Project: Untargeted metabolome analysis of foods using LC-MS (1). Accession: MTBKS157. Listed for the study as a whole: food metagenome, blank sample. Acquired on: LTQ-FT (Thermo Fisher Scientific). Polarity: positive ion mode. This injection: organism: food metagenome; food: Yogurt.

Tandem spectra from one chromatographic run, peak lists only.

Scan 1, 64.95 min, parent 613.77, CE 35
| m/z | rel. int. |
|---|---|
| 233.0619 | 8 |
| 301.2864 | 67 |
| 329.1221 | 9 |
| 357.2493 | 10 |
| 361.1201 | 43 |
| 383.2508 | 25 |
| 426.3527 | 42 |
| 465.1455 | 52 |
| 475.0129 | 44 |
| 478.2239 | 9 |
| 515.5764 | 62 |
| 537.8781 | 42 |
| 539.7895 | 59 |
| 553.7006 | 21 |
| 567.0569 | 100 |
| 570.1068 | 43 |
| 576.4053 | 23 |
| 577.2185 | 22 |
| 585.6724 | 18 |
| 595.4943 | 28 |

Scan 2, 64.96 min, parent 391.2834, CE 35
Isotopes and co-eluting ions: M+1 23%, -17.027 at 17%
| m/z | rel. int. |
|---|---|
| 146.8501 | 17 |
| 148.8276 | 25 |
| 149.9001 | 14 |
| 181.0362 | 28 |
| 193.1389 | 51 |
| 223.2705 | 14 |
| 225.2172 | 39 |
| 260.1167 | 57 |
| 260.8967 | 19 |
| 261.8969 | 24 |
| 275.3141 | 35 |
| 278.8722 | 42 |
| 279.9302 | 100 |
| 334.3267 | 21 |
| 341.1461 | 63 |
| 343.1118 | 69 |
| 356.7346 | 28 |

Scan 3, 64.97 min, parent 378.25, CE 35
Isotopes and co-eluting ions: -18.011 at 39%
| m/z | rel. int. |
|---|---|
| 112.9522 | 22 |
| 121.0930 | 17 |
| 127.0027 | 27 |
| 129.0435 | 18 |
| 140.9518 | 15 |
| 143.0696 | 15 |
| 145.0260 | 52 |
| 149.1964 | 19 |
| 157.0608 | 16 |
| 179.1196 | 59 |
| 185.0279 | 19 |
| 219.1899 | 31 |
| 262.8918 | 15 |
| 273.2822 | 24 |
| 279.0530 | 27 |
| 280.8022 | 14 |
| 289.0795 | 23 |
| 300.1297 | 13 |
| 337.7431 | 23 |
| 342.7368 | 100 |
| 360.3400 | 96 |
| 361.2696 | 95 |

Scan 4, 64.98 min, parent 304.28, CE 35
| m/z | rel. int. |
|---|---|
| 122.0367 | 100 |
| 169.0207 | 4 |
| 226.8006 | 7 |
| 257.9690 | 5 |
| 262.9811 | 5 |
| 286.1020 | 34 |
| 287.0317 | 26 |

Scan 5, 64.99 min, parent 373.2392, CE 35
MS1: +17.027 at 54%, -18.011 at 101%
| m/z | rel. int. |
|---|---|
| 141.0444 | 4 |
| 146.9032 | 4 |
| 172.8943 | 6 |
| 201.1354 | 4 |
| 269.2880 | 4 |
| 279.1819 | 14 |
| 281.1487 | 12 |
| 285.2022 | 5 |
| 292.0406 | 7 |
| 309.3536 | 8 |
| 310.2425 | 4 |
| 311.1318 | 12 |
| 315.1588 | 10 |
| 318.3250 | 5 |
| 329.0640 | 5 |
| 331.3872 | 6 |
| 332.1650 | 14 |
| 337.3185 | 15 |
| 355.1943 | 100 |
| 355.8109 | 5 |
| 356.4348 | 6 |
| 357.2567 | 5 |

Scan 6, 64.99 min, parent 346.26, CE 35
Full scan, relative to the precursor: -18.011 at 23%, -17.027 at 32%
| m/z | rel. int. |
|---|---|
| 149.0840 | 5 |
| 157.0112 | 14 |
| 158.9666 | 5 |
| 167.2147 | 15 |
| 169.1034 | 7 |
| 183.0881 | 4 |
| 193.0283 | 11 |
| 197.1891 | 8 |
| 205.0115 | 8 |
| 210.9904 | 8 |
| 219.0534 | 7 |
| 237.0037 | 7 |
| 241.1993 | 4 |
| 275.2394 | 33 |
| 279.3323 | 6 |
| 282.7469 | 7 |
| 293.2629 | 18 |
| 297.3500 | 22 |
| 310.7988 | 28 |
| 315.1467 | 8 |
| 328.1174 | 100 |
| 329.0399 | 80 |

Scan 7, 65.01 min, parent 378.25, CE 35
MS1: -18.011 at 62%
| m/z | rel. int. |
|---|---|
| 109.0664 | 12 |
| 135.0644 | 14 |
| 136.9900 | 10 |
| 138.9160 | 23 |
| 141.0135 | 11 |
| 144.9899 | 18 |
| 156.9072 | 10 |
| 176.9246 | 8 |
| 211.2351 | 17 |
| 213.1842 | 8 |
| 248.0861 | 14 |
| 279.1439 | 9 |
| 290.7610 | 21 |
| 293.2340 | 9 |
| 297.0781 | 13 |
| 321.3452 | 19 |
| 333.1018 | 14 |
| 337.0609 | 27 |
| 342.8853 | 65 |
| 347.3383 | 16 |
| 360.3372 | 100 |
| 361.2216 | 54 |

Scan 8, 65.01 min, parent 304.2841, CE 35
| m/z | rel. int. |
|---|---|
| 85.9627 | 2 |
| 118.0379 | 2 |
| 122.0426 | 100 |
| 129.0880 | 2 |
| 139.0508 | 1 |
| 148.8446 | 2 |
| 168.9478 | 12 |
| 182.9052 | 4 |
| 186.8750 | 6 |
| 194.9193 | 3 |
| 218.1334 | 4 |
| 221.1791 | 5 |
| 250.9759 | 6 |
| 255.0674 | 2 |
| 256.3081 | 23 |
| 258.8409 | 6 |
| 263.2011 | 4 |
| 268.2079 | 5 |
| 269.2797 | 5 |
| 272.9946 | 11 |
| 286.0541 | 44 |
| 287.0531 | 68 |

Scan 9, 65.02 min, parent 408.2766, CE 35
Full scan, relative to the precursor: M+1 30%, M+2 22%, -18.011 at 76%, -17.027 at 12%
| m/z | rel. int. |
|---|---|
| 143.1658 | 9 |
| 169.1578 | 11 |
| 186.8186 | 6 |
| 202.9855 | 11 |
| 233.0924 | 11 |
| 266.7632 | 20 |
| 277.8907 | 8 |
| 285.2478 | 10 |
| 307.0736 | 6 |
| 312.0637 | 12 |
| 313.0743 | 21 |
| 314.2910 | 8 |
| 315.3696 | 6 |
| 321.2037 | 7 |
| 336.2916 | 6 |
| 337.1507 | 23 |
| 340.2292 | 10 |
| 355.2747 | 15 |
| 371.9669 | 27 |
| 373.1770 | 49 |
| 390.1714 | 71 |
| 391.2533 | 100 |

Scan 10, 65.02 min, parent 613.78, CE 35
| m/z | rel. int. |
|---|---|
| 300.9877 | 19 |
| 342.2432 | 25 |
| 375.3957 | 35 |
| 411.1425 | 25 |
| 412.3309 | 12 |
| 423.7964 | 20 |
| 427.3429 | 6 |
| 432.8752 | 25 |
| 455.2853 | 24 |
| 461.5488 | 34 |
| 477.5267 | 8 |
| 535.2737 | 20 |
| 540.4058 | 29 |
| 541.5656 | 80 |
| 553.2697 | 13 |
| 577.0647 | 26 |
| 578.2183 | 13 |
| 584.4156 | 66 |
| 595.3078 | 100 |
| 596.5684 | 32 |

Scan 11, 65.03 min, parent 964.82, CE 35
| m/z | rel. int. |
|---|---|
| 443.3396 | 63 |
| 444.7794 | 43 |
| 506.1802 | 7 |
| 743.6578 | 8 |
| 834.3776 | 40 |
| 877.6019 | 9 |
| 901.4913 | 80 |
| 914.8318 | 15 |
| 920.9022 | 45 |
| 921.9817 | 11 |
| 934.9156 | 100 |

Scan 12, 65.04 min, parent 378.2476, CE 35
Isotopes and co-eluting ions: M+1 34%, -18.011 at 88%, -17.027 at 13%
| m/z | rel. int. |
|---|---|
| 137.0053 | 7 |
| 142.8931 | 9 |
| 144.8367 | 8 |
| 163.1252 | 15 |
| 168.8285 | 11 |
| 184.8538 | 14 |
| 195.1385 | 23 |
| 268.7018 | 7 |
| 289.1404 | 33 |
| 290.7664 | 10 |
| 307.8668 | 18 |
| 317.2893 | 14 |
| 322.1860 | 10 |
| 328.6917 | 17 |
| 341.7746 | 11 |
| 342.9207 | 38 |
| 347.2240 | 15 |
| 350.0624 | 6 |
| 351.3371 | 7 |
| 360.0821 | 100 |
| 360.9854 | 91 |
| 363.0885 | 12 |

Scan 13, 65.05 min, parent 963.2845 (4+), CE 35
| m/z | rel. int. |
|---|---|
| 933.7473 | 22 |
| 1137.1736 | 9 |
| 1207.2419 | 18 |
| 1867.7327 | 10 |
| 1912.1077 | 22 |
| 1914.3982 | 88 |
| 1926.0100 | 18 |
| 1928.0470 | 31 |
| 1941.5736 | 12 |
| 1947.3303 | 24 |
| 1958.1184 | 15 |
| 1972.3414 | 14 |
| 1974.5380 | 18 |
| 1978.9901 | 10 |
| 1981.8567 | 40 |
| 1984.8451 | 100 |
| 1985.9718 | 18 |
| 1987.4241 | 21 |
| 1991.6774 | 14 |
| 1993.2592 | 93 |
| 1995.5243 | 15 |
| 1996.3981 | 12 |

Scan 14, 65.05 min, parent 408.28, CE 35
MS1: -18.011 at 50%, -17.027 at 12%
| m/z | rel. int. |
|---|---|
| 130.9904 | 2 |
| 136.9798 | 7 |
| 161.0751 | 2 |
| 163.0570 | 5 |
| 232.8883 | 3 |
| 269.2576 | 3 |
| 271.3379 | 4 |
| 278.1459 | 8 |
| 279.2192 | 15 |
| 306.9543 | 6 |
| 335.4054 | 8 |
| 337.3539 | 9 |
| 341.1700 | 32 |
| 348.2261 | 5 |
| 355.0708 | 17 |
| 358.8100 | 3 |
| 363.2687 | 12 |
| 365.7795 | 16 |
| 377.2708 | 11 |
| 390.4826 | 52 |
| 391.2743 | 100 |

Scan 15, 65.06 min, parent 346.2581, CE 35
| m/z | rel. int. |
|---|---|
| 124.9377 | 6 |
| 149.1726 | 6 |
| 150.9243 | 8 |
| 161.0171 | 3 |
| 171.1809 | 9 |
| 193.1037 | 4 |
| 226.0060 | 11 |
| 237.0993 | 3 |
| 239.2448 | 2 |
| 255.1198 | 7 |
| 269.1652 | 2 |
| 275.2052 | 17 |
| 277.3447 | 4 |
| 279.1755 | 7 |
| 286.2341 | 8 |
| 293.2217 | 22 |
| 296.8144 | 15 |
| 298.2317 | 6 |
| 314.0126 | 6 |
| 315.2988 | 45 |
| 328.1878 | 100 |
| 329.3191 | 16 |

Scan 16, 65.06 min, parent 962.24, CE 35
| m/z | rel. int. |
|---|---|
| 287.0489 | 22 |
| 515.3828 | 9 |
| 543.2385 | 34 |
| 653.5281 | 68 |
| 727.8683 | 89 |
| 883.9859 | 100 |
| 885.2820 | 75 |
| 886.9736 | 34 |
| 901.8360 | 9 |
| 930.0852 | 9 |
| 944.7969 | 10 |

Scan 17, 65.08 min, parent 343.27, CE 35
| m/z | rel. int. |
|---|---|
| 197.0516 | 1 |
| 269.0768 | 1 |
| 287.1865 | 1 |
| 297.3117 | 2 |
| 307.2261 | 5 |
| 325.3370 | 100 |

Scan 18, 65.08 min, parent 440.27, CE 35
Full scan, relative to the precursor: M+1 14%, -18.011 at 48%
| m/z | rel. int. |
|---|---|
| 129.0309 | 4 |
| 141.1259 | 11 |
| 156.8625 | 5 |
| 230.8500 | 10 |
| 237.0905 | 6 |
| 241.1599 | 6 |
| 267.2948 | 4 |
| 309.3406 | 27 |
| 311.2675 | 16 |
| 314.2335 | 6 |
| 325.0816 | 11 |
| 328.1790 | 19 |
| 341.1658 | 12 |
| 353.2198 | 4 |
| 365.3521 | 5 |
| 370.9405 | 11 |
| 395.2323 | 17 |
| 398.4214 | 11 |
| 404.1235 | 16 |
| 422.2034 | 100 |
| 423.2243 | 34 |

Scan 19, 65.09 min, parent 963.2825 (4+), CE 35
| m/z | rel. int. |
|---|---|
| 1137.2889 | 27 |
| 1839.9709 | 31 |
| 1886.9788 | 16 |
| 1902.0028 | 33 |
| 1923.6471 | 51 |
| 1929.4094 | 77 |
| 1937.9601 | 17 |
| 1942.9607 | 36 |
| 1944.5510 | 16 |
| 1947.6832 | 29 |
| 1951.4011 | 100 |
| 1955.0007 | 16 |
| 1959.8961 | 26 |
| 1963.5289 | 24 |
| 1965.5660 | 91 |
| 1966.4441 | 18 |
| 1967.7926 | 31 |
| 1975.7382 | 27 |
| 1981.5289 | 64 |
| 1983.3490 | 19 |
| 1994.9535 | 40 |
| 1997.9944 | 94 |

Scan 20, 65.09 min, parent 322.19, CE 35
| m/z | rel. int. |
|---|---|
| 110.9891 | 12 |
| 152.0761 | 9 |
| 251.8041 | 13 |
| 276.2817 | 21 |
| 280.1874 | 26 |
| 286.7850 | 11 |
| 290.9792 | 9 |
| 294.1606 | 7 |
| 304.1470 | 100 |

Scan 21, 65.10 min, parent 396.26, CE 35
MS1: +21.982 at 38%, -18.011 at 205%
| m/z | rel. int. |
|---|---|
| 150.9669 | 15 |
| 171.2204 | 15 |
| 277.1396 | 32 |
| 378.3614 | 72 |
| 379.1931 | 100 |

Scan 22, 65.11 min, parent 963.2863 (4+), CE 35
| m/z | rel. int. |
|---|---|
| 919.3341 | 20 |
| 934.2857 | 22 |
| 1137.3149 | 20 |
| 1207.2036 | 25 |
| 1841.6749 | 32 |
| 1842.7394 | 15 |
| 1851.4137 | 46 |
| 1867.9417 | 34 |
| 1885.6931 | 25 |
| 1886.5851 | 20 |
| 1897.4470 | 100 |
| 1922.3899 | 22 |
| 1928.5715 | 27 |
| 1953.7677 | 28 |
| 1959.1085 | 22 |
| 1970.0803 | 15 |
| 1971.3815 | 47 |
| 1975.0277 | 39 |
| 1984.1746 | 35 |
| 1986.1637 | 24 |
| 1995.1716 | 17 |
| 1998.2800 | 16 |

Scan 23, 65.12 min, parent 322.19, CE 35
| m/z | rel. int. |
|---|---|
| 111.1468 | 8 |
| 122.9856 | 20 |
| 149.1213 | 6 |
| 180.1320 | 6 |
| 220.2471 | 7 |
| 224.0429 | 5 |
| 243.2658 | 5 |
| 244.0823 | 7 |
| 257.9810 | 4 |
| 264.2234 | 27 |
| 266.1909 | 5 |
| 267.1699 | 2 |
| 272.9603 | 1 |
| 286.2489 | 3 |
| 287.0599 | 7 |
| 291.0695 | 17 |
| 294.2083 | 16 |
| 304.0987 | 100 |
| 305.2164 | 8 |
| 312.8246 | 9 |

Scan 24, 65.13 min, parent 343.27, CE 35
| m/z | rel. int. |
|---|---|
| 179.9200 | 2 |
| 181.2214 | 1 |
| 213.1822 | 2 |
| 251.2568 | 1 |
| 283.3503 | 1 |
| 301.2630 | 1 |
| 302.1715 | 1 |
| 307.3766 | 4 |
| 325.2225 | 100 |
| 326.1374 | 2 |

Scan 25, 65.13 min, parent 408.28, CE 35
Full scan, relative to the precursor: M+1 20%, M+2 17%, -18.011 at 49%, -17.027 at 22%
| m/z | rel. int. |
|---|---|
| 201.2448 | 18 |
| 239.0766 | 17 |
| 283.2529 | 25 |
| 297.0887 | 11 |
| 323.9030 | 12 |
| 338.0244 | 6 |
| 350.2983 | 6 |
| 354.9509 | 8 |
| 357.3181 | 13 |
| 359.2377 | 46 |
| 367.1588 | 18 |
| 373.2889 | 85 |
| 377.1890 | 41 |
| 390.2459 | 100 |
| 391.3816 | 49 |

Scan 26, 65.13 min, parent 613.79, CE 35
| m/z | rel. int. |
|---|---|
| 301.2225 | 100 |
| 317.2708 | 31 |
| 355.0623 | 22 |
| 366.0741 | 29 |
| 555.3759 | 12 |
| 578.0530 | 33 |
| 596.6017 | 24 |

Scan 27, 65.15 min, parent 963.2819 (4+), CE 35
| m/z | rel. int. |
|---|---|
| 933.9185 | 10 |
| 1037.1387 | 8 |
| 1137.4525 | 11 |
| 1720.9105 | 6 |
| 1774.6993 | 21 |
| 1886.8883 | 11 |
| 1890.0563 | 10 |
| 1898.9276 | 8 |
| 1915.6417 | 15 |
| 1926.3337 | 9 |
| 1938.1044 | 11 |
| 1940.6995 | 11 |
| 1949.8912 | 8 |
| 1955.9159 | 11 |
| 1957.4529 | 17 |
| 1970.6628 | 14 |
| 1975.3357 | 9 |
| 1982.8245 | 27 |
| 1985.2601 | 100 |
| 1985.8873 | 73 |
| 1992.1770 | 7 |
| 1999.9730 | 7 |

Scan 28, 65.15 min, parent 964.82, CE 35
| m/z | rel. int. |
|---|---|
| 441.1988 | 13 |
| 504.9570 | 10 |
| 520.0715 | 9 |
| 545.2948 | 10 |
| 576.8256 | 10 |
| 636.3228 | 15 |
| 680.5051 | 5 |
| 685.1215 | 6 |
| 731.4860 | 9 |
| 754.5615 | 25 |
| 801.1967 | 9 |
| 830.1407 | 24 |
| 888.4259 | 52 |
| 901.2014 | 100 |
| 909.9540 | 52 |
| 919.4916 | 4 |
| 920.4077 | 79 |
| 935.0764 | 4 |
| 936.1293 | 25 |
| 938.1168 | 9 |
| 940.5183 | 78 |
| 947.2495 | 23 |

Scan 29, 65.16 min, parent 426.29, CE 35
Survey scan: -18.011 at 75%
| m/z | rel. int. |
|---|---|
| 125.0296 | 35 |
| 185.0793 | 35 |
| 197.2030 | 44 |
| 253.0634 | 33 |
| 266.0691 | 16 |
| 272.2278 | 24 |
| 307.8337 | 54 |
| 309.3740 | 36 |
| 310.1866 | 41 |
| 321.2316 | 12 |
| 324.3617 | 53 |
| 337.3095 | 21 |
| 341.3690 | 19 |
| 342.9748 | 37 |
| 366.0399 | 51 |
| 368.0913 | 24 |
| 377.1036 | 19 |
| 385.0766 | 100 |
| 391.4503 | 18 |
| 394.8210 | 25 |
| 408.0421 | 97 |
| 409.2518 | 58 |

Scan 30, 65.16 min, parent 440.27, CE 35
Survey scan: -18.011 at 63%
| m/z | rel. int. |
|---|---|
| 200.7939 | 6 |
| 277.1794 | 10 |
| 289.0948 | 8 |
| 291.1630 | 19 |
| 311.2797 | 12 |
| 314.7523 | 4 |
| 321.3560 | 17 |
| 348.0257 | 5 |
| 356.9484 | 10 |
| 358.3839 | 13 |
| 392.0536 | 19 |
| 405.2467 | 10 |
| 421.2216 | 14 |
| 422.2574 | 100 |
| 423.2110 | 32 |

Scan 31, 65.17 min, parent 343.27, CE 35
| m/z | rel. int. |
|---|---|
| 111.0125 | 1 |
| 239.8732 | 1 |
| 247.2319 | 2 |
| 269.1005 | 3 |
| 296.8764 | 2 |
| 301.8524 | 1 |
| 307.2109 | 6 |
| 311.2433 | 1 |
| 325.2596 | 100 |

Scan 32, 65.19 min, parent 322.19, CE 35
| m/z | rel. int. |
|---|---|
| 157.1082 | 16 |
| 171.1171 | 6 |
| 210.1643 | 11 |
| 251.1493 | 17 |
| 255.2376 | 7 |
| 261.1040 | 5 |
| 268.2991 | 5 |
| 276.1854 | 30 |
| 277.1794 | 7 |
| 287.0306 | 24 |
| 291.3194 | 28 |
| 294.2500 | 6 |
| 304.1053 | 100 |
| 314.0655 | 10 |

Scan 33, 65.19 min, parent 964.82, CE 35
| m/z | rel. int. |
|---|---|
| 569.3076 | 17 |
| 572.5236 | 17 |
| 588.1714 | 17 |
| 731.3009 | 18 |
| 742.4788 | 46 |
| 743.3412 | 44 |
| 788.0430 | 57 |
| 816.4652 | 43 |
| 862.7063 | 21 |
| 871.8882 | 18 |
| 875.4646 | 21 |
| 887.6403 | 42 |
| 899.8550 | 100 |
| 900.5399 | 18 |
| 904.5589 | 12 |
| 920.6396 | 49 |
| 925.6738 | 90 |
| 927.6010 | 8 |
| 929.8095 | 21 |
| 938.1877 | 42 |
| 944.9985 | 18 |
| 947.5838 | 13 |

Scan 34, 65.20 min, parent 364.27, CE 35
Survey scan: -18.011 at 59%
| m/z | rel. int. |
|---|---|
| 111.0292 | 7 |
| 123.0969 | 26 |
| 135.1079 | 24 |
| 139.1049 | 14 |
| 140.8527 | 21 |
| 156.9834 | 12 |
| 165.2046 | 6 |
| 228.9751 | 7 |
| 265.0138 | 23 |
| 272.7683 | 9 |
| 300.8281 | 10 |
| 305.3002 | 80 |
| 315.0549 | 45 |
| 318.0186 | 14 |
| 328.0792 | 40 |
| 328.7606 | 9 |
| 346.1938 | 57 |
| 347.3009 | 100 |

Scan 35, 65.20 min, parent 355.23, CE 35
| m/z | rel. int. |
|---|---|
| 158.9162 | 3 |
| 163.0186 | 2 |
| 168.1449 | 1 |
| 171.0969 | 1 |
| 191.0771 | 3 |
| 198.2350 | 1 |
| 212.9211 | 1 |
| 225.1184 | 5 |
| 241.2501 | 8 |
| 243.2432 | 4 |
| 261.2537 | 3 |
| 273.2759 | 2 |
| 279.1359 | 1 |
| 290.7967 | 1 |
| 297.3072 | 7 |
| 308.8876 | 8 |
| 313.7593 | 35 |
| 319.3511 | 3 |
| 334.6600 | 5 |
| 337.3361 | 100 |
| 338.2729 | 3 |

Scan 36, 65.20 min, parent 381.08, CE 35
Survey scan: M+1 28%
| m/z | rel. int. |
|---|---|
| 166.9720 | 23 |
| 180.0917 | 21 |
| 192.9029 | 20 |
| 194.0561 | 14 |
| 195.1711 | 54 |
| 201.1360 | 12 |
| 208.9738 | 21 |
| 223.0632 | 26 |
| 228.8384 | 47 |
| 232.1564 | 10 |
| 243.1038 | 12 |
| 252.8524 | 29 |
| 258.8492 | 23 |
| 279.9744 | 28 |
| 281.3481 | 9 |
| 283.3030 | 14 |
| 291.0098 | 12 |
| 307.2524 | 12 |
| 311.3080 | 23 |
| 323.2312 | 24 |
| 337.2134 | 100 |
| 344.7696 | 47 |

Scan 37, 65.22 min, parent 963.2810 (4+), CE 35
| m/z | rel. int. |
|---|---|
| 1137.4042 | 6 |
| 1207.1182 | 6 |
| 1880.8734 | 6 |
| 1895.3685 | 5 |
| 1935.4635 | 8 |
| 1937.2078 | 16 |
| 1945.7902 | 9 |
| 1952.5963 | 5 |
| 1954.8212 | 6 |
| 1955.4573 | 6 |
| 1957.9305 | 5 |
| 1963.6760 | 7 |
| 1971.8113 | 19 |
| 1977.1205 | 37 |
| 1978.5150 | 7 |
| 1980.0740 | 6 |
| 1983.7399 | 62 |
| 1987.9520 | 54 |
| 1990.8715 | 12 |
| 1995.9915 | 100 |
| 1997.4237 | 8 |
| 1999.9742 | 20 |

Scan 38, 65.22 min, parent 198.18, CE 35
| m/z | rel. int. |
|---|---|
| 67.0437 | 22 |
| 72.0153 | 21 |
| 81.0132 | 46 |
| 83.0275 | 100 |
| 84.9728 | 30 |
| 92.8835 | 30 |
| 94.9386 | 29 |
| 96.9493 | 60 |
| 100.0591 | 35 |
| 107.1206 | 92 |
| 108.9736 | 43 |
| 109.9462 | 62 |
| 110.9606 | 64 |
| 114.0774 | 34 |
| 121.1299 | 59 |
| 124.8810 | 21 |
| 128.0183 | 22 |
| 135.0601 | 36 |
| 157.0198 | 29 |
| 163.0751 | 34 |
| 168.0279 | 20 |
| 180.1051 | 59 |

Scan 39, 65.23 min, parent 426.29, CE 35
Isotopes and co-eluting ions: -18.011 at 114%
| m/z | rel. int. |
|---|---|
| 132.8720 | 7 |
| 152.9430 | 8 |
| 199.0583 | 15 |
| 205.1128 | 41 |
| 212.9933 | 14 |
| 238.1276 | 7 |
| 265.0737 | 26 |
| 272.3262 | 19 |
| 287.0934 | 17 |
| 293.1299 | 12 |
| 304.3154 | 9 |
| 321.8578 | 13 |
| 339.3535 | 11 |
| 346.3174 | 7 |
| 357.4306 | 24 |
| 362.4263 | 16 |
| 389.8375 | 38 |
| 391.4352 | 10 |
| 398.1372 | 19 |
| 401.9564 | 14 |
| 408.3019 | 100 |
| 409.2026 | 39 |

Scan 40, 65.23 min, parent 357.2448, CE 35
| m/z | rel. int. |
|---|---|
| 134.1206 | 1 |
| 135.0314 | 1 |
| 209.1459 | 2 |
| 231.2659 | 2 |
| 246.9522 | 2 |
| 251.1971 | 6 |
| 255.0112 | 3 |
| 265.2684 | 9 |
| 269.2154 | 2 |
| 270.9867 | 5 |
| 273.3267 | 4 |
| 283.1199 | 6 |
| 285.2648 | 4 |
| 296.3268 | 4 |
| 297.2793 | 3 |
| 306.2706 | 3 |
| 309.0624 | 3 |
| 313.1904 | 5 |
| 323.2909 | 27 |
| 340.2210 | 1 |
| 341.2824 | 100 |
| 342.2682 | 2 |

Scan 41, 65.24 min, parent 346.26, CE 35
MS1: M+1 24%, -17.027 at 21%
| m/z | rel. int. |
|---|---|
| 136.8946 | 3 |
| 151.1446 | 2 |
| 169.0290 | 2 |
| 183.0679 | 3 |
| 197.1331 | 2 |
| 225.0160 | 7 |
| 231.1238 | 5 |
| 235.1916 | 3 |
| 241.2629 | 2 |
| 251.1401 | 2 |
| 255.2016 | 2 |
| 265.1472 | 4 |
| 275.2844 | 4 |
| 279.2991 | 4 |
| 297.3144 | 11 |
| 308.9272 | 3 |
| 310.2057 | 22 |
| 311.0208 | 5 |
| 315.0736 | 4 |
| 328.2087 | 100 |
| 329.1829 | 15 |
| 337.1252 | 2 |

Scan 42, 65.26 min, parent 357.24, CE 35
| m/z | rel. int. |
|---|---|
| 163.0251 | 1 |
| 207.2625 | 1 |
| 239.8337 | 2 |
| 263.0674 | 4 |
| 285.2114 | 1 |
| 311.2414 | 1 |
| 316.0328 | 3 |
| 321.2981 | 10 |
| 323.3096 | 1 |
| 339.2393 | 100 |
| 340.2814 | 2 |
| 345.7749 | 4 |
| 348.1329 | 5 |

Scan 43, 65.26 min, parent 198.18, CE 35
| m/z | rel. int. |
|---|---|
| 78.9610 | 26 |
| 80.9299 | 28 |
| 82.8988 | 100 |
| 92.9105 | 11 |
| 94.9279 | 14 |
| 96.9074 | 69 |
| 106.9699 | 44 |
| 109.8495 | 18 |
| 110.8710 | 30 |
| 114.0134 | 23 |
| 125.1554 | 9 |
| 128.0232 | 31 |
| 135.0600 | 45 |
| 138.8203 | 14 |
| 141.9484 | 9 |
| 151.9138 | 15 |
| 163.1737 | 16 |
| 169.9941 | 12 |
| 180.0891 | 74 |
| 181.1871 | 5 |

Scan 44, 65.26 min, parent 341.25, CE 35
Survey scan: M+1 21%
| m/z | rel. int. |
|---|---|
| 109.1021 | 2 |
| 143.1000 | 1 |
| 171.2031 | 1 |
| 173.1260 | 2 |
| 175.2038 | 2 |
| 176.9200 | 1 |
| 187.1297 | 2 |
| 211.0977 | 2 |
| 212.9700 | 3 |
| 217.1688 | 2 |
| 237.2333 | 2 |
| 241.0776 | 3 |
| 249.3029 | 1 |
| 255.1991 | 2 |
| 269.2897 | 1 |
| 271.1219 | 2 |
| 273.1473 | 2 |
| 281.3285 | 3 |
| 282.0410 | 1 |
| 305.2966 | 6 |
| 313.1924 | 2 |
| 323.3041 | 100 |

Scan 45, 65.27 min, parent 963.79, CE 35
| m/z | rel. int. |
|---|---|
| 336.3615 | 15 |
| 346.3229 | 4 |
| 367.0454 | 5 |
| 444.7182 | 2 |
| 526.4156 | 6 |
| 574.4061 | 9 |
| 684.7244 | 6 |
| 693.6631 | 5 |
| 757.0593 | 3 |
| 796.1091 | 4 |
| 889.6833 | 18 |
| 900.1706 | 35 |
| 900.9783 | 5 |
| 906.4765 | 4 |
| 911.1910 | 3 |
| 919.7850 | 11 |
| 934.4009 | 100 |

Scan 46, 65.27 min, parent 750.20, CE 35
| m/z | rel. int. |
|---|---|
| 447.1055 | 53 |
| 473.9371 | 26 |
| 568.6171 | 39 |
| 580.0645 | 80 |
| 580.6996 | 28 |
| 599.7366 | 27 |
| 617.2824 | 37 |
| 627.1228 | 30 |
| 655.7017 | 37 |
| 660.4705 | 53 |
| 674.6841 | 41 |
| 675.5123 | 73 |
| 687.7935 | 98 |
| 689.0610 | 48 |
| 692.5823 | 100 |
| 703.7575 | 88 |
| 712.0082 | 59 |
| 734.2989 | 69 |

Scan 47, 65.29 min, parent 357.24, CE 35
| m/z | rel. int. |
|---|---|
| 136.9058 | 1 |
| 163.1057 | 1 |
| 171.0794 | 3 |
| 188.9725 | 1 |
| 209.2083 | 2 |
| 210.9887 | 1 |
| 283.2523 | 2 |
| 297.3202 | 2 |
| 299.3256 | 1 |
| 303.2101 | 1 |
| 308.2670 | 1 |
| 316.0659 | 4 |
| 321.2722 | 10 |
| 339.2999 | 100 |
| 345.7112 | 2 |
| 348.8433 | 1 |

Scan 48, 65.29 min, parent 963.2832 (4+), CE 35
| m/z | rel. int. |
|---|---|
| 934.0307 | 14 |
| 1036.8262 | 14 |
| 1207.3462 | 22 |
| 1785.8634 | 11 |
| 1917.2985 | 19 |
| 1918.5458 | 17 |
| 1919.9089 | 27 |
| 1924.3947 | 10 |
| 1927.1403 | 11 |
| 1943.9930 | 20 |
| 1954.9930 | 24 |
| 1958.3879 | 34 |
| 1960.4828 | 10 |
| 1962.5717 | 32 |
| 1964.7244 | 11 |
| 1971.9047 | 100 |
| 1973.6644 | 10 |
| 1980.2296 | 14 |
| 1984.5465 | 27 |
| 1996.6389 | 14 |
| 1997.4952 | 24 |
| 1998.1337 | 20 |

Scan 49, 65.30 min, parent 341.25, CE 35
| m/z | rel. int. |
|---|---|
| 108.9610 | 1 |
| 116.9962 | 1 |
| 134.9921 | 3 |
| 136.9907 | 1 |
| 142.8195 | 2 |
| 151.0409 | 1 |
| 158.8321 | 1 |
| 173.1168 | 1 |
| 175.0571 | 4 |
| 188.9880 | 1 |
| 209.1237 | 2 |
| 213.1723 | 2 |
| 217.1895 | 2 |
| 225.1965 | 1 |
| 243.0851 | 3 |
| 244.9210 | 2 |
| 247.2842 | 8 |
| 253.2637 | 2 |
| 283.1006 | 5 |
| 295.3318 | 3 |
| 305.3768 | 2 |
| 323.2965 | 100 |

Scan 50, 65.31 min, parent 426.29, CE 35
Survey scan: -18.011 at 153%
| m/z | rel. int. |
|---|---|
| 145.0905 | 21 |
| 161.0464 | 11 |
| 199.1468 | 21 |
| 213.2562 | 5 |
| 307.1694 | 4 |
| 319.2289 | 6 |
| 330.2646 | 18 |
| 354.3164 | 6 |
| 363.1830 | 21 |
| 368.2587 | 5 |
| 379.9309 | 12 |
| 382.0027 | 12 |
| 385.3593 | 15 |
| 391.1584 | 9 |
| 408.0544 | 100 |
| 409.4019 | 7 |

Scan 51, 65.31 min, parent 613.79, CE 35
| m/z | rel. int. |
|---|---|
| 363.0282 | 24 |
| 483.3389 | 63 |
| 497.1093 | 64 |
| 511.3989 | 100 |
| 596.5668 | 96 |

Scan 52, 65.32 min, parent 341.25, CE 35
| m/z | rel. int. |
|---|---|
| 107.0292 | 1 |
| 135.0830 | 1 |
| 148.9084 | 2 |
| 169.0106 | 2 |
| 173.1352 | 1 |
| 175.1322 | 2 |
| 183.2045 | 1 |
| 187.1779 | 4 |
| 202.8448 | 1 |
| 216.9457 | 1 |
| 247.2637 | 4 |
| 267.2825 | 2 |
| 283.1972 | 2 |
| 285.2914 | 1 |
| 295.3150 | 3 |
| 299.2511 | 1 |
| 305.2201 | 2 |
| 309.9641 | 2 |
| 323.2688 | 100 |
| 332.7211 | 2 |

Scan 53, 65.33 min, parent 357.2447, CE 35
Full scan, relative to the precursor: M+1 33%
| m/z | rel. int. |
|---|---|
| 138.9484 | 1 |
| 161.0970 | 1 |
| 165.1878 | 2 |
| 203.1604 | 2 |
| 237.0974 | 2 |
| 245.2699 | 2 |
| 257.0291 | 1 |
| 261.1586 | 3 |
| 287.1241 | 1 |
| 311.2731 | 2 |
| 321.1845 | 8 |
| 333.9772 | 2 |
| 338.7566 | 13 |
| 339.3677 | 100 |
| 351.1259 | 2 |

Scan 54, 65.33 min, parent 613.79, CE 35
| m/z | rel. int. |
|---|---|
| 283.1273 | 18 |
| 349.3444 | 18 |
| 351.2698 | 30 |
| 391.4067 | 21 |
| 451.0159 | 31 |
| 478.5510 | 100 |
| 491.2414 | 89 |
| 493.4228 | 32 |
| 515.4144 | 67 |
| 551.0827 | 34 |
| 554.3536 | 34 |
| 556.1543 | 35 |
| 567.0654 | 34 |
| 576.1010 | 49 |
| 595.2490 | 56 |

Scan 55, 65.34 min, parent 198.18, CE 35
| m/z | rel. int. |
|---|---|
| 66.9489 | 12 |
| 69.0196 | 15 |
| 80.9747 | 28 |
| 82.9419 | 100 |
| 85.9927 | 24 |
| 92.9647 | 42 |
| 94.9042 | 28 |
| 96.9741 | 44 |
| 107.0187 | 52 |
| 110.9541 | 66 |
| 113.9807 | 25 |
| 120.9997 | 38 |
| 123.1553 | 9 |
| 124.1174 | 13 |
| 125.0586 | 29 |
| 128.0790 | 39 |
| 135.0086 | 16 |
| 137.0771 | 20 |
| 141.1230 | 13 |
| 142.0770 | 12 |
| 163.0549 | 13 |
| 180.0035 | 55 |

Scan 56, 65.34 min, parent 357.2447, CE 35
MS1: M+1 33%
| m/z | rel. int. |
|---|---|
| 251.0592 | 6 |
| 253.0392 | 7 |
| 303.2962 | 6 |
| 318.0023 | 2 |
| 323.1891 | 16 |
| 341.3684 | 100 |
| 342.1615 | 4 |

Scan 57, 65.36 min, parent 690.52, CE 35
| m/z | rel. int. |
|---|---|
| 316.0302 | 11 |
| 418.4347 | 10 |
| 464.3224 | 13 |
| 527.2083 | 31 |
| 533.3332 | 55 |
| 543.0917 | 100 |
| 593.6765 | 85 |
| 644.0556 | 24 |
| 647.2393 | 88 |
| 672.1757 | 40 |

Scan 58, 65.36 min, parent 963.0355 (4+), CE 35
| m/z | rel. int. |
|---|---|
| 934.4062 | 7 |
| 1036.8723 | 6 |
| 1207.2017 | 9 |
| 1747.7673 | 5 |
| 1836.4203 | 9 |
| 1867.8029 | 7 |
| 1877.9501 | 11 |
| 1922.3230 | 7 |
| 1946.9045 | 17 |
| 1955.2074 | 8 |
| 1959.2843 | 9 |
| 1967.8007 | 11 |
| 1971.3146 | 100 |
| 1977.2303 | 5 |
| 1982.8655 | 10 |
| 1983.7927 | 27 |
| 1984.4586 | 5 |
| 1987.1495 | 6 |
| 1991.5808 | 8 |
| 1992.6268 | 34 |
| 1994.2024 | 6 |
| 1996.0687 | 15 |

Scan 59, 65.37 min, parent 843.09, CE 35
| m/z | rel. int. |
|---|---|
| 651.0406 | 100 |
| 728.7103 | 100 |

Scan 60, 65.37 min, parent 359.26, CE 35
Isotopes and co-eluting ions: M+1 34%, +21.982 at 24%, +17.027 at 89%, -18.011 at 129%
| m/z | rel. int. |
|---|---|
| 171.2237 | 1 |
| 173.0420 | 1 |
| 189.0758 | 1 |
| 191.0194 | 1 |
| 200.8585 | 2 |
| 209.1383 | 2 |
| 242.1303 | 1 |
| 251.2607 | 17 |
| 295.8516 | 1 |
| 308.0487 | 2 |
| 309.0820 | 2 |
| 310.0139 | 2 |
| 318.0419 | 5 |
| 323.3046 | 17 |
| 331.2740 | 2 |
| 341.2479 | 100 |

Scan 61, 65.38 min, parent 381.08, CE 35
| m/z | rel. int. |
|---|---|
| 125.1059 | 3 |
| 149.9345 | 8 |
| 187.2039 | 6 |
| 195.0706 | 3 |
| 209.2094 | 4 |
| 218.8614 | 8 |
| 224.1284 | 3 |
| 235.1964 | 13 |
| 237.1551 | 4 |
| 250.1935 | 6 |
| 251.3044 | 4 |
| 292.2735 | 3 |
| 293.1794 | 11 |
| 321.2917 | 12 |
| 323.1188 | 4 |
| 339.2903 | 7 |
| 344.1302 | 13 |
| 349.3044 | 6 |
| 362.3786 | 25 |
| 363.3485 | 100 |
| 364.2179 | 3 |
| 368.9437 | 3 |

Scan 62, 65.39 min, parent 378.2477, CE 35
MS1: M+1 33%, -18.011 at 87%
| m/z | rel. int. |
|---|---|
| 111.0485 | 52 |
| 113.0622 | 21 |
| 135.1557 | 38 |
| 139.1274 | 29 |
| 152.9882 | 65 |
| 158.9817 | 38 |
| 182.9441 | 32 |
| 235.1902 | 21 |
| 250.2295 | 22 |
| 256.8132 | 26 |
| 288.8059 | 21 |
| 328.8324 | 46 |
| 332.1165 | 44 |
| 334.2440 | 21 |
| 342.6521 | 80 |
| 351.0616 | 21 |
| 358.2788 | 28 |
| 359.6598 | 63 |
| 360.3966 | 67 |
| 361.1572 | 100 |
| 364.3799 | 36 |
| 369.6841 | 60 |

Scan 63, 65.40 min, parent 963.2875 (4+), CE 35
| m/z | rel. int. |
|---|---|
| 919.5930 | 17 |
| 934.1590 | 33 |
| 1207.3000 | 21 |
| 1207.9014 | 17 |
| 1867.8573 | 21 |
| 1876.0510 | 19 |
| 1890.7712 | 16 |
| 1910.5316 | 22 |
| 1920.0250 | 40 |
| 1921.2843 | 16 |
| 1924.6407 | 28 |
| 1953.4031 | 42 |
| 1960.0632 | 22 |
| 1961.9005 | 18 |
| 1964.2810 | 100 |
| 1968.6202 | 22 |
| 1975.9623 | 84 |
| 1983.3456 | 18 |
| 1991.8015 | 31 |
| 1993.5958 | 54 |
| 1994.7015 | 43 |
| 1996.1444 | 53 |
